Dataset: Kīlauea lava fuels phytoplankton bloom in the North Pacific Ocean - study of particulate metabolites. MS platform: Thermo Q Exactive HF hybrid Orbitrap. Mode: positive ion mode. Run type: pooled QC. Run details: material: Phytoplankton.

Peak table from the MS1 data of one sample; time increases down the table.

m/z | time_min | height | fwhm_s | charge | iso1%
255.218 | 5.69 | 1.3e5 | 3 | - | -
207.124 | 5.69 | 6.6e4 | 4 | - | -
453.344 | 5.69 | 5.1e4 | 3 | - | -
95.050 | 5.70 | 6.7e5 | 5 | - | -
371.225 | 5.71 | 4.7e4 | 2 | - | -
184.003 | 5.72 | 1.5e5 | 507 | - | -
297.181 | 5.72 | 4.6e4 | 3 | - | -
98.995 | 5.73 | 1.0e5 | 400 | - | -
180.544 | 5.73 | 3.8e4 | 20 | - | -
165.071 | 5.73 | 3.6e4 | 12 | - | -
99.014 | 5.74 | 5.6e4 | 11 | - | -
408.251 | 5.74 | 4.9e4 | 2 | - | -
155.070 | 5.74 | 3.1e4 | 24 | - | -
104.071 | 5.75 | 9.0e4 | 520 | - | -
101.981 | 5.76 | 1.0e5 | 4 | - | -
213.928 | 5.76 | 6.5e4 | 4 | - | -
144.892 | 5.76 | 3.8e4 | 5 | - | -
99.513 | 5.76 | 3.4e4 | 12 | - | -
102.088 | 5.76 | 1.4e5 | 6 | - | -
214.254 | 5.76 | 9.8e4 | 6 | - | -
122.618 | 5.76 | 4.8e4 | 5 | - | -
155.091 | 5.76 | 3.3e4 | 5 | - | -
101.980 | 5.77 | 1.9e5 | 5 | - | -
213.924 | 5.77 | 1.2e5 | 6 | - | -
292.723 | 5.77 | 1.0e5 | 2 | - | -
144.890 | 5.77 | 8.4e4 | 7 | - | -
138.931 | 5.77 | 6.9e4 | 5 | - | -
166.899 | 5.77 | 6.8e4 | 6 | - | -
109.959 | 5.77 | 6.1e4 | 6 | - | -
122.476 | 5.77 | 5.9e4 | 5 | - | -
97.941 | 5.77 | 4.0e4 | 5 | - | -
154.888 | 5.77 | 3.9e4 | 5 | - | -
146.887 | 5.77 | 3.5e4 | 5 | - | -
118.019 | 5.77 | 3.2e4 | 5 | - | -
229.143 | 5.78 | 4.7e4 | 2 | - | -
109.023 | 5.79 | 4.2e5 | 12 | - | -
95.050 | 5.82 | 5.4e5 | 5 | - | -
124.041 | 5.82 | 1.5e5 | 8 | - | -
218.211 | 5.83 | 8.3e4 | 67 | - | -
240.149 | 5.84 | 6.5e4 | 3 | - | -
187.126 | 5.84 | 3.3e4 | 4 | - | -
120.024 | 5.85 | 2.1e5 | 4 | - | -
101.985 | 5.85 | 1.1e5 | 56 | - | -
231.971 | 5.86 | 3.9e4 | 122 | - | -
157.086 | 5.86 | 3.4e4 | 7 | - | -
168.961 | 5.88 | 8.2e4 | 540 | - | -
207.143 | 5.88 | 6.0e4 | 3 | - | -
213.148 | 5.88 | 4.5e4 | 4 | - | -
292.202 | 5.88 | 3.6e4 | 2 | - | -
114.092 | 5.90 | 4.1e5 | 52 | - | -
109.023 | 5.91 | 4.4e5 | 9 | - | -
120.024 | 5.91 | 2.2e5 | 8 | - | -
94.546 | 5.91 | 1.5e5 | 14 | - | -
101.981 | 5.91 | 9.8e4 | 2 | - | -
224.988 | 5.92 | 3.1e4 | 10 | - | -
95.050 | 5.93 | 5.5e5 | 5 | - | -
100.076 | 5.93 | 4.9e5 | 13 | - | -
297.188 | 5.93 | 1.0e5 | 4 | 1 | 25
99.014 | 5.93 | 4.9e4 | 4 | - | -
124.041 | 5.94 | 1.5e5 | 7 | - | -
213.926 | 5.95 | 9.9e4 | 4 | - | -
102.089 | 5.95 | 8.2e4 | 9 | - | -
533.069 | 5.95 | 6.4e4 | 2 | - | -
170.981 | 5.95 | 4.1e4 | 68 | - | -
189.065 | 5.95 | 3.4e4 | 12 | - | -
95.050 | 5.96 | 5.7e5 | 7 | - | -
442.259 | 5.96 | 5.1e5 | 4 | 1 | 32
110.522 | 5.96 | 5.0e5 | 20 | - | -
112.018 | 5.96 | 3.0e5 | 38 | - | -
143.011 | 5.96 | 2.1e5 | 94 | - | -
273.207 | 5.96 | 1.1e5 | 6 | - | -
102.092 | 5.96 | 9.6e4 | 20 | - | -
362.254 | 5.96 | 3.8e4 | 2 | - | -
453.344 | 5.98 | 6.2e5 | 3 | 1 | 24
475.326 | 5.98 | 1.7e5 | 3 | - | -
227.175 | 5.98 | 6.4e4 | 3 | - | -
227.128 | 5.99 | 3.2e4 | 2 | - | -
187.126 | 5.99 | 3.2e4 | 9 | - | -
99.014 | 6.00 | 4.0e4 | 3 | - | -
110.522 | 6.02 | 5.1e5 | 3 | - | -
214.256 | 6.02 | 7.3e4 | 11 | - | -
94.546 | 6.03 | 1.4e5 | 6 | - | -
412.317 | 6.04 | 6.2e4 | 2 | - | -
90.009 | 6.04 | 4.3e4 | 8 | - | -
169.582 | 6.04 | 3.2e4 | 3 | - | -
110.522 | 6.05 | 5.8e5 | 6 | - | -
264.117 | 6.06 | 4.0e5 | 3 | 1 | 17
207.124 | 6.06 | 1.4e5 | 4 | - | -
218.111 | 6.06 | 9.6e4 | 3 | - | -
309.175 | 6.06 | 6.8e4 | 2 | - | -
109.960 | 6.06 | 5.2e4 | 5 | - | -
259.154 | 6.06 | 4.6e4 | 3 | - | -
224.971 | 6.06 | 3.4e4 | 42 | - | -
110.978 | 6.06 | 3.1e4 | 11 | - | -
95.050 | 6.08 | 5.3e5 | 3 | - | -
101.985 | 6.08 | 1.1e5 | 121 | - | -
97.941 | 6.08 | 3.5e4 | 14 | - | -
120.024 | 6.10 | 1.9e5 | 4 | - | -
102.088 | 6.10 | 1.5e5 | 7 | - | -
214.253 | 6.10 | 9.5e4 | 14 | - | -
